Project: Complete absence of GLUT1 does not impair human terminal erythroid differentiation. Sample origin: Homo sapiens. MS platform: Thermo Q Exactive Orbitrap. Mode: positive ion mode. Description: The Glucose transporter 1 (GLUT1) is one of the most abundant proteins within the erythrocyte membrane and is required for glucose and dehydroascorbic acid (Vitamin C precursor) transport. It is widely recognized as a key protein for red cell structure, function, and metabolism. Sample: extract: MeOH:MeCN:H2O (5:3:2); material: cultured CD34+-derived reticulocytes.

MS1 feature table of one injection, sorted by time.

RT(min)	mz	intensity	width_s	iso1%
1.95	300.3085	4.7e4	2	-
1.95	191.1037	4.2e4	2	-
1.95	399.7633	3.5e4	9	56
1.95	236.2367	3.4e4	2	-
1.95	374.2062	3.0e4	2	-
1.95	209.1172	2.9e4	11	-
1.95	259.1686	2.8e4	2	-
1.95	258.1698	2.2e4	3	-
1.95	383.2583	1.3e4	3	-
1.95	307.1888	1.1e4	3	-
1.96	144.1381	5.0e4	2	-
1.96	225.1844	3.1e4	8	-
1.96	237.1846	2.9e4	6	-
1.96	442.3367	2.6e4	2	-
1.96	311.2207	2.3e4	14	-
1.96	205.1221	2.2e4	3	-
1.96	141.1271	2.1e4	7	-
1.96	406.7471	1.9e4	7	-
1.96	445.1193	1.7e4	5	-
1.97	325.3207	1.6e5	2	-
1.97	195.1377	1.1e5	3	-
1.97	387.2732	9.4e4	2	-
1.97	299.1095	8.8e4	1	-
1.97	277.2156	5.7e4	3	-
1.97	311.3050	5.2e4	2	-
1.97	318.2996	4.6e4	2	-
1.97	357.3007	4.3e4	5	37
1.97	742.5241	3.5e4	2	-
1.97	155.1428	2.8e4	8	-
1.97	375.2109	2.7e4	2	-
1.97	235.1306	2.6e4	4	-
1.97	119.0857	1.5e4	5	-
1.97	301.1824	2.4e5	2	-
1.97	281.0506	2.0e5	2	-
1.97	405.2839	1.6e5	2	-
1.97	299.0611	1.3e5	2	-
1.97	510.3544	7.2e4	3	23
1.97	343.7868	7.0e4	8	23
1.97	270.3150	6.5e4	2	-
1.97	341.1748	5.9e4	2	-
